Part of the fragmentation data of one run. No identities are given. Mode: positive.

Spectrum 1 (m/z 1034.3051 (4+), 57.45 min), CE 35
1016.513 15
1900.980 12
1915.462 37
1928.425 29
1938.998 17
1943.787 76
1944.763 100
1953.103 79
1977.312 91
1980.492 14
1985.902 11
1993.641 11
1994.883 19
1997.848 32

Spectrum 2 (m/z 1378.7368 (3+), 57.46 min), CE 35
1818.973 17
1876.502 6
1922.167 10
1932.152 15
1949.441 33
1969.913 16
1981.321 24
1982.953 13
1985.031 16
1985.861 7
1987.179 33
1992.623 100
1996.426 45
1999.543 10

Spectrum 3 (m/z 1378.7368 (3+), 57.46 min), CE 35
1832.206 11
1906.920 15
1908.153 10
1928.176 7
1938.401 18
1952.243 9
1963.303 100
1964.318 21
1965.502 7
1977.259 13
1978.084 37
1979.156 17
1990.683 12
1995.268 8

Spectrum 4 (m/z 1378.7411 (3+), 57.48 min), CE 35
1905.307 10
1924.485 14
1936.990 17
1952.930 13
1953.841 11
1959.761 27
1961.797 54
1971.849 10
1975.920 41
1977.866 100
1980.987 38
1989.884 43
1996.556 18
1999.622 43

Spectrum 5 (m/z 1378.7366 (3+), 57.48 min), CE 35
1539.707 9
1859.569 7
1896.856 6
1902.171 17
1909.193 62
1930.235 61
1961.231 7
1970.150 100
1983.466 13
1985.099 10
1987.918 4
1989.019 7
1994.215 11
1998.524 9

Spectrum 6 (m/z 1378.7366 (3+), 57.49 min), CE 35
1910.764 5
1963.498 6
1984.001 100
1990.059 4
1995.138 8
1996.281 5
1998.394 21

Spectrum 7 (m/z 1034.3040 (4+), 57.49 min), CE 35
1016.555 6
1852.965 6
1914.623 4
1945.367 6
1968.791 8
1969.717 7
1975.754 7
1985.329 6
1992.377 6
1994.023 8
1997.547 27
1998.268 100

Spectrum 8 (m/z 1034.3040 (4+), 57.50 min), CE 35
835.511 17
934.628 22
998.702 15
1006.773 18
1015.639 86
1016.620 41
1917.257 100
1946.193 31
1947.920 27
1961.636 66
1972.577 23
1980.451 25
1987.791 39
1991.798 25

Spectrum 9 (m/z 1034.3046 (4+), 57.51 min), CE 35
1016.770 6
1837.854 13
1911.540 65
1940.228 5
1959.683 6
1963.076 4
1964.018 17
1971.963 15
1975.709 8
1982.533 25
1986.091 4
1990.493 100
1994.267 17
1997.278 30

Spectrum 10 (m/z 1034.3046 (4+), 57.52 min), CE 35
934.685 17
989.566 11
1005.513 12
1015.642 77
1016.652 35
1898.119 29
1902.164 18
1922.824 13
1932.301 52
1952.579 11
1982.014 21
1984.951 27
1986.763 100
1997.182 72

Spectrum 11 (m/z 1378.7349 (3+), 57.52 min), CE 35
1860.436 4
1884.013 32
1892.477 5
1909.036 12
1944.093 19
1948.551 9
1973.756 5
1975.030 6
1991.963 6
1993.285 100
1994.630 23

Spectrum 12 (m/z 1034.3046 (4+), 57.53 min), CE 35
997.309 17
1016.593 17
1839.601 9
1941.381 16
1942.600 44
1957.168 21
1965.330 25
1966.760 27
1972.367 25
1974.109 45
1978.802 64
1980.854 26
1984.468 11
1993.737 100

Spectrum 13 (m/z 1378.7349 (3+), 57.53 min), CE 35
1850.674 19
1856.592 13
1887.203 16
1912.313 8
1949.264 24
1956.442 8
1959.737 18
1963.597 15
1967.443 10
1970.680 11
1986.661 21
1987.557 38
1989.066 10
1994.738 100

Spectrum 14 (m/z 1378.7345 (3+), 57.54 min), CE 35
1395.409 27
1837.617 47
1844.850 78
1854.032 28
1859.148 27
1890.210 61
1890.994 71
1895.173 27
1958.091 77
1960.852 45
1966.109 93
1989.760 96
1990.903 100
1998.785 45

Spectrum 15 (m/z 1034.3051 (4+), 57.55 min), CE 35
1016.685 19
1843.818 75
1864.436 9
1909.083 44
1934.248 17
1945.177 10
1948.856 86
1956.170 29
1958.726 20
1961.262 100
1962.392 10
1980.154 13
1988.686 78
1997.246 13

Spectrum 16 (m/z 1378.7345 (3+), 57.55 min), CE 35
1824.667 7
1877.108 10
1918.208 18
1919.749 5
1933.077 9
1934.140 5
1948.142 6
1961.016 6
1974.620 12
1980.546 20
1981.252 6
1984.014 36
1989.582 100
1994.179 24

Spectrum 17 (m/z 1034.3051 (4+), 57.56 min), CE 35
835.595 11
934.570 20
989.760 12
1005.626 17
1015.647 100
1016.616 33
1910.525 19
1938.775 15
1939.595 18
1946.423 21
1964.642 21
1978.321 15
1980.112 18
1997.934 26

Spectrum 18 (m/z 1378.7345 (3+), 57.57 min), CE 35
1638.789 9
1911.392 13
1920.185 14
1942.448 31
1951.279 76
1962.731 59
1965.184 47
1968.197 24
1973.455 16
1974.573 51
1976.814 27
1989.669 26
1995.000 22
1996.516 100

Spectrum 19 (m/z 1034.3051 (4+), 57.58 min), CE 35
935.749 9
1016.784 24
1017.610 8
1806.521 11
1807.434 9
1821.479 7
1902.359 100
1926.843 6
1937.663 7
1944.380 11
1945.176 8
1971.224 7
1983.657 63
1992.729 12

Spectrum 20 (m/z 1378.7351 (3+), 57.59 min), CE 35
1798.642 9
1892.846 6
1915.543 100
1958.328 5
1960.515 9
1975.093 8
1979.257 19
1982.935 11
1992.686 28
1993.668 53

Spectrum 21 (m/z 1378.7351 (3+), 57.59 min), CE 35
1840.753 57
1891.257 21
1911.965 23
1914.978 30
1963.668 91
1964.440 58
1967.219 100
1977.522 29
1985.209 17
1987.088 41
1988.449 76
1990.158 42
1993.368 32
1995.616 16

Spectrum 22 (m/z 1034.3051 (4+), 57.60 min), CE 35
934.556 26
989.670 11
998.631 11
1005.688 16
1015.610 100
1016.683 39
1827.820 16
1949.144 15
1971.469 56
1976.401 25
1987.271 35
1992.443 22
1995.487 9
1999.954 12

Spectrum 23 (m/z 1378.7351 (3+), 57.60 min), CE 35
1417.358 15
1427.859 15
1820.320 69
1911.075 35
1923.651 62
1928.513 33
1956.917 25
1959.489 21
1962.372 16
1968.551 49
1972.334 62
1983.794 100
1986.305 30
1991.199 65

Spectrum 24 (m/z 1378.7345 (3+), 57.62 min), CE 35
1539.637 6
1879.406 30
1895.032 20
1900.799 10
1907.488 5
1924.135 5
1941.414 9
1963.975 10
1974.656 36
1983.877 7
1993.998 16
1995.056 13
1996.652 100
1999.176 15

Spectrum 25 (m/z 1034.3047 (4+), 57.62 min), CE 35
934.510 33
1015.649 96
1016.616 24
1831.984 19
1885.436 21
1887.481 22
1928.991 24
1940.180 26
1963.276 20
1976.597 22
1985.444 40
1987.837 82
1990.451 100
1995.817 22

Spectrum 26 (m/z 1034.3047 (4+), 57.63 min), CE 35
997.748 17
1016.614 17
1058.282 9
1873.909 8
1909.331 7
1946.398 8
1953.999 9
1966.213 16
1967.423 33
1978.025 100
1987.317 21
1988.117 23
1989.098 22
1999.655 8

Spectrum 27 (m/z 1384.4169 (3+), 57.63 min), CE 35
1888.214 22
1908.373 36
1934.289 100
1935.525 31
1936.845 31
1964.168 90
1965.700 43
1971.020 22
1974.498 56
1978.545 22
1981.339 23
1984.254 21
1991.670 92
1997.361 28

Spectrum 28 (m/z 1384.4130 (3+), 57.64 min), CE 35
1641.578 20
1782.457 17
1850.100 12
1880.478 79
1920.671 67
1936.775 20
1954.832 100
1968.311 26
1972.563 53
1976.497 10
1978.190 23
1979.645 95
1989.330 12
1992.205 20

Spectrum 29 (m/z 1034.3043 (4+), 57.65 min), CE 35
997.505 27
1828.728 16
1908.949 7
1915.896 26
1924.049 26
1925.680 11
1932.192 21
1952.808 23
1960.770 7
1967.663 13
1968.571 44
1971.385 100
1985.635 21
1997.925 13

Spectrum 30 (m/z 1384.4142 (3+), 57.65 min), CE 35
1851.696 8
1876.875 10
1925.141 9
1939.573 6
1944.452 35
1953.691 8
1954.951 24
1958.667 100
1967.405 17
1971.764 5
1980.490 16
1985.219 12
1994.766 50
1996.506 10

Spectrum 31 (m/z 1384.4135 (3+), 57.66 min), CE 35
1923.290 31
1925.256 79
1942.598 100
1945.946 25
1947.560 24
1955.087 27
1957.051 54
1968.713 47
1981.373 73
1984.901 33
1988.098 98
1990.696 45
1994.847 74
1998.362 48

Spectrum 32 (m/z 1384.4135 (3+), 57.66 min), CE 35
1893.025 21
1930.263 12
1937.934 38
1956.992 34
1959.390 9
1962.169 22
1980.412 29
1981.118 15
1981.804 13
1983.791 13
1991.015 100
1992.258 12
1994.191 33
1998.873 12

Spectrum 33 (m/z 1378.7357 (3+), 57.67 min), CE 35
1825.094 13
1893.046 17
1924.760 17
1929.115 26
1941.754 43
1952.079 49
1954.685 32
1963.036 100
1966.791 16
1978.880 34
1979.998 53
1991.984 11
1996.307 58
1999.455 52

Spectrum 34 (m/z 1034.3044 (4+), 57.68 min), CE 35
1892.640 30
1940.048 60
1943.129 57
1950.230 31
1952.008 100
1955.798 44
1959.228 75
1968.842 88
1977.174 59
1979.220 80
1979.867 93
1980.999 95
1982.289 52
1993.381 50

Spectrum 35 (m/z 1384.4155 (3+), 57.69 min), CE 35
1359.040 5
1568.504 7
1835.430 6
1924.767 15
1945.363 8
1962.266 13
1970.635 13
1972.977 27
1980.943 6
1985.891 7
1990.479 81
1992.819 100
1997.961 10
1999.734 7

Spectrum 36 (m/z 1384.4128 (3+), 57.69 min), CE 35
1861.842 14
1890.666 10
1896.170 11
1908.078 100
1924.085 20
1932.868 27
1950.522 41
1954.208 15
1968.327 39
1979.495 9
1982.985 67
1987.584 14
1998.463 16
1999.538 23

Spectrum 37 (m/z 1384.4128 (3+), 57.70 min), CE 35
1839.576 4
1904.605 6
1923.825 5
1954.008 4
1964.273 6
1992.391 100

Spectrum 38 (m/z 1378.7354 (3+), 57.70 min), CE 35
1877.021 17
1893.834 17
1915.725 34
1919.218 46
1926.340 12
1972.995 23
1975.980 40
1977.297 12
1982.904 100
1986.435 21
1987.873 20
1992.408 66
1994.204 14
1997.109 22

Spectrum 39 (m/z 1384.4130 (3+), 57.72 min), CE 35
1783.250 43
1821.757 38
1906.246 29
1919.882 60
1924.541 34
1932.264 60
1937.868 100
1939.442 42
1951.920 85
1967.969 42
1972.901 50
1976.644 31
1977.447 34
1987.250 65

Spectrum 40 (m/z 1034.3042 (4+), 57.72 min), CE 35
997.601 61
1828.777 24
1902.506 29
1906.000 52
1946.054 38
1947.221 81
1951.466 28
1959.302 21
1962.753 38
1975.399 100
1990.341 58
1994.317 35
1995.442 75
1998.566 46

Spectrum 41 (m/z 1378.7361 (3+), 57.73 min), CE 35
1317.363 6
1848.138 7
1851.814 20
1887.644 6
1895.898 9
1936.819 8
1975.854 10
1977.075 30
1985.359 6
1987.648 13
1988.687 100
1990.318 36
1994.098 7
1996.412 75

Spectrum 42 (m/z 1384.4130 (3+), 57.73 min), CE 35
1764.681 12
1768.002 30
1880.486 23
1884.063 16
1884.721 11
1933.660 12
1938.432 100
1947.860 30
1966.304 18
1967.724 11
1971.382 11
1977.493 16
1980.846 15
1999.206 10

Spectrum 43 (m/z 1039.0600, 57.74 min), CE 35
466.852 25
590.804 57
697.060 44
698.551 74
763.486 61
773.422 25
882.567 42
907.481 56
908.400 91
963.620 44
1003.753 100
1022.328 79

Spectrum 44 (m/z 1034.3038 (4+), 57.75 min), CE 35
997.797 12
1886.671 14
1908.956 11
1937.271 16
1939.957 6
1958.086 27
1959.052 7
1963.254 9
1964.097 7
1973.728 30
1978.255 8
1983.798 8
1995.166 23
1995.904 100

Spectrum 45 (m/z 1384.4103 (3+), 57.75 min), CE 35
1859.331 10
1860.397 6
1869.832 31
1895.569 28
1903.575 6
1923.931 20
1924.996 12
1958.281 38
1959.438 6
1965.585 6
1975.840 25
1977.173 22
1986.979 19
1987.643 100

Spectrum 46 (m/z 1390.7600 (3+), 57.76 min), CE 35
1864.510 29
1901.644 32
1922.029 28
1940.849 24
1948.901 60
1955.949 32
1970.101 40
1975.059 100
1975.869 29
1988.669 29
1991.788 92
1994.251 27
1999.098 46
1999.805 43

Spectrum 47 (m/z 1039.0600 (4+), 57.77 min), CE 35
1841.159 18
1863.938 22
1910.703 30
1945.052 14
1949.773 21
1952.788 100
1960.432 21
1972.567 38
1977.749 13
1980.185 72
1988.190 25
1989.476 63
1993.847 95
1994.883 48

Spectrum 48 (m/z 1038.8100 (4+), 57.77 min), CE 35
1883.438 20
1897.527 14
1904.976 25
1923.907 58
1953.726 37
1958.800 85
1965.884 23
1972.679 14
1974.403 68
1983.535 100
1989.019 59
1993.895 20
1995.712 18
1998.781 47

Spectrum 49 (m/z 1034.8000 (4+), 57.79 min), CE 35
1897.975 8
1911.263 6
1916.709 8
1951.368 100
1961.797 7
1976.761 12
1982.900 44
1985.155 26
1986.575 6
1988.869 36
1989.695 7
1991.039 46
1995.991 28
1998.501 13

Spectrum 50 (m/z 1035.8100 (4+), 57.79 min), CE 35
997.877 11
1895.619 10
1919.298 63
1925.845 9
1927.933 7
1953.479 9
1954.103 5
1958.404 5
1959.318 7
1967.943 17
1968.769 100
1971.408 16
1984.091 17
1998.972 46

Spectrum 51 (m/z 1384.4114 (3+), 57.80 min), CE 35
1861.239 71
1882.573 70
1886.570 34
1901.639 46
1906.392 20
1937.932 47
1947.964 29
1956.819 31
1961.211 22
1969.434 22
1973.036 25
1981.955 23
1993.109 47
1994.208 100

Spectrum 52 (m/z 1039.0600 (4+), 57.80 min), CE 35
1908.986 24
1922.839 18
1927.771 24
1944.335 17
1948.668 18
1955.421 16
1962.216 14
1962.963 28
1965.510 28
1966.997 42
1975.753 31
1979.276 57
1985.311 25
1986.440 100

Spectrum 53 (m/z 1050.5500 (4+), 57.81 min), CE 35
1844.280 16
1880.947 62
1906.340 23
1907.120 21
1937.601 42
1949.446 12
1950.488 17
1959.838 39
1964.113 46
1973.459 31
1975.799 25
1977.578 75
1989.133 17
1999.667 100

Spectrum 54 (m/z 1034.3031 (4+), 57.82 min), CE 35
1867.005 20
1868.352 20
1899.398 19
1908.262 26
1909.860 22
1916.505 15
1923.820 17
1937.334 59
1940.288 13
1953.114 19
1959.570 35
1965.335 27
1986.924 21
1995.474 100

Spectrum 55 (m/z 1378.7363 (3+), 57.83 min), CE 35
1762.968 5
1905.156 13
1932.788 6
1936.527 6
1941.962 7
1955.511 8
1968.428 5
1976.663 68
1981.276 100
1983.084 8
1987.208 4
1988.062 9
1990.324 56

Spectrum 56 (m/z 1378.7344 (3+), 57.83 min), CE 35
1904.205 48
1925.094 74
1932.272 21
1940.023 35
1941.326 100
1962.759 29
1968.348 82
1977.829 23
1979.907 40
1985.555 42
1987.348 32
1991.130 98
1992.628 47
1995.584 42

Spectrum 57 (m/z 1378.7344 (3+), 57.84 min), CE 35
1806.032 6
1859.029 11
1877.036 31
1899.954 10
1915.667 60
1948.458 5
1962.912 17
1972.482 15
1978.317 9
1983.006 16
1986.421 6
1987.779 8
1992.683 6
1993.902 100

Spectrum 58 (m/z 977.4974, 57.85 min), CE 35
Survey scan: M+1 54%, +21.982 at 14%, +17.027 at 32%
487.378 34
583.458 65
617.576 48
622.519 22
787.779 100
795.145 32
878.631 32
890.477 29
906.974 51
917.395 34
949.896 100
959.718 72
960.864 33
968.940 83

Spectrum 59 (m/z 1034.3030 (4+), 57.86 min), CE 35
1016.607 10
1715.041 8
1869.819 18
1878.678 14
1890.604 9
1947.298 11
1951.464 17
1962.324 9
1971.193 78
1972.863 36
1975.123 88
1975.960 11
1978.743 7
1988.668 100

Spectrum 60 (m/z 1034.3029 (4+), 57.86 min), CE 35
1016.693 7
1870.811 10
1899.288 9
1909.637 9
1927.019 67
1942.923 100
1944.879 10
1946.978 68
1956.488 22
1959.880 9
1971.894 8
1980.854 12
1988.134 20
1996.104 12

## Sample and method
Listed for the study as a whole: food metagenome, blank sample
Acquired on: LTQ-FT (Thermo Fisher Scientific)
Sample: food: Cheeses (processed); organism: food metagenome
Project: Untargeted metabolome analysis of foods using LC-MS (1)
